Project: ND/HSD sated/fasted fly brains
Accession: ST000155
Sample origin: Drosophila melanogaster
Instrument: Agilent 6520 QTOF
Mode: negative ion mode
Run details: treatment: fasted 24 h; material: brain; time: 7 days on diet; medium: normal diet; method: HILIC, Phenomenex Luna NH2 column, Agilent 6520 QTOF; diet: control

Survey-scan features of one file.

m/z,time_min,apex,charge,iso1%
473.305,3.03,5.3e3,1,38
281.266,3.04,3.2e3,-,-
687.544,3.09,7.7e4,1,43
207.069,3.09,9.9e3,-,-
583.367,3.09,3.1e3,1,35
661.524,3.11,1.4e4,1,33
583.363,3.11,2.6e3,1,42
685.528,3.14,7.8e3,1,49
659.512,3.16,6.0e4,1,40
555.334,3.16,3.5e3,1,33
657.498,3.21,1.4e4,1,39
631.481,3.23,2.4e4,1,39
134.047,3.26,3.9e3,-,-
629.466,3.26,2.9e3,1,45
302.066,3.33,3.3e3,-,-
1040.040,3.36,2.7e4,1,28
982.995,3.36,1.4e4,-,-
1000.923,3.36,3.4e3,-,-
691.975,3.36,2.6e3,-,-
715.531,3.43,3.1e3,-,-
466.330,3.44,2.1e4,1,29
480.308,3.48,4.1e4,1,27
500.274,3.49,3.6e3,-,-
281.250,3.51,4.1e3,-,-
478.293,3.53,1.2e5,1,25
980.017,3.54,2.7e5,-,-
805.985,3.54,3.9e4,1,17
1040.039,3.54,2.8e4,1,28
119.036,3.54,2.4e4,1,7
982.994,3.54,1.3e4,1,20
1002.922,3.54,3.1e3,-,-
1015.985,3.54,2.9e3,1,32
279.232,3.56,5.9e3,-,-
767.521,3.56,2.8e3,1,66
476.277,3.58,1.6e5,1,25
498.258,3.58,5.3e3,1,25
255.233,3.58,3.2e3,-,-
452.277,3.61,2.8e4,1,25
474.262,3.64,4.3e4,1,28
732.588,3.66,3.3e3,1,51
